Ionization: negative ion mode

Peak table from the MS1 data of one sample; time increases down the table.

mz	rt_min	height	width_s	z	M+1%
146.886	18.60	7.1e0	6	-	-
307.852	18.61	2.4e1	4	-	-
352.848	18.61	1.1e1	3	-	-
215.869	18.63	7.4e0	3	-	-
504.703	18.64	5.1e0	4	-	-
146.934	18.65	2.5e1	4	-	-
262.848	18.65	9.1e0	4	-	-
159.892	18.65	9.1e0	5	-	-
190.923	18.66	2.7e1	5	-	-
217.861	18.67	2.0e1	11	-	-
132.865	18.68	9.1e0	11	-	-
206.973	18.69	1.4e1	19	-	-
115.921	18.70	5.1e0	2	-	-
161.883	18.72	6.1e0	8	-	-
118.990	18.73	6.1e0	8	-	-
128.927	18.73	6.1e0	7	-	-
146.938	18.75	2.5e1	10	-	-
180.894	18.75	9.9e0	5	-	-
158.881	18.77	8.1e0	6	-	-
263.862	18.78	2.3e1	8	-	-
183.014	18.79	1.9e1	6	-	-
190.928	18.80	2.3e1	9	-	-
218.866	18.80	1.3e1	8	-	-
146.888	18.80	5.6e0	4	-	-
116.923	18.81	1.2e1	7	-	-
146.935	18.84	2.0e1	5	-	-
158.890	18.84	1.2e1	2	-	-
162.979	18.87	1.2e1	5	-	-
162.892	18.87	1.4e1	7	-	-
116.925	18.88	1.2e1	3	-	-
117.929	18.88	5.1e0	3	-	-
206.973	18.89	1.4e1	5	-	-
100.927	18.89	6.1e0	4	-	-
103.921	18.90	1.2e1	5	-	-
138.010	18.91	5.1e0	7	-	-
218.862	18.92	1.0e1	6	-	-
115.919	18.92	6.1e0	3	-	-
263.862	18.94	1.2e1	7	-	-
159.893	18.94	7.0e0	7	-	-
174.878	18.95	1.5e1	7	-	-
118.995	18.95	9.1e0	6	-	-
504.710	18.95	5.1e0	3	-	-
183.011	18.96	2.2e1	6	-	-
134.871	18.96	8.1e0	5	-	-
173.871	18.97	2.4e1	12	-	-
146.938	18.98	2.0e1	6	-	-
160.887	18.98	1.0e1	6	-	-
217.862	18.98	1.8e1	5	-	-
162.897	18.98	9.1e0	4	-	-
173.866	19.01	1.5e1	5	-	-
145.932	19.01	1.2e1	3	-	-
105.931	19.02	7.0e0	7	-	-
134.864	19.03	6.1e0	5	-	-
162.980	19.04	1.1e1	5	-	-
178.983	19.04	7.8e0	7	-	-
115.913	19.04	6.1e0	3	-	-
156.895	19.06	9.1e0	3	-	-
164.900	19.06	6.1e0	4	-	-
146.938	19.07	2.1e1	15	-	-
178.978	19.07	6.8e0	3	-	-
183.016	19.09	2.2e1	7	-	-
160.892	19.09	1.1e1	7	-	-
190.928	19.10	2.0e1	7	-	-
180.895	19.12	6.1e0	3	-	-
103.917	19.15	1.1e1	5	-	-
469.759	19.15	9.1e0	4	-	-
263.862	19.15	1.3e1	5	-	-
162.982	19.15	1.3e1	6	-	-
335.789	19.15	7.1e0	2	-	-
206.970	19.16	1.6e1	5	-	-
116.926	19.17	1.7e1	10	-	-
102.950	19.18	3.6e1	5	-	-
173.873	19.18	1.7e1	4	-	-
217.861	19.18	1.4e1	3	-	-
160.893	19.21	9.6e0	10	-	-
156.895	19.21	8.1e0	4	-	-
150.916	19.21	7.1e0	6	-	-
263.864	19.23	1.0e1	7	-	-
190.928	19.25	2.1e1	5	-	-
103.915	19.25	8.1e0	6	-	-
118.990	19.27	8.7e0	6	-	-
158.894	19.27	6.1e0	6	-	-
103.922	19.28	1.4e1	8	-	-
137.005	19.31	5.2e1	5	-	-
352.851	19.31	1.3e1	7	-	-
217.860	19.31	1.2e1	7	-	-
145.929	19.31	1.1e1	5	-	-
183.011	19.32	2.4e1	3	-	-
117.935	19.33	5.1e0	5	-	-
162.984	19.34	1.0e1	4	-	-
178.976	19.34	9.1e0	6	-	-
134.983	19.35	1.1e1	4	-	-
172.868	19.36	6.1e0	3	-	-
307.851	19.37	8.1e0	6	-	-
173.867	19.42	1.4e1	3	-	-
469.791	19.42	7.3e0	4	-	-
164.892	19.43	8.1e0	3	-	-
142.889	19.44	5.1e0	4	-	-
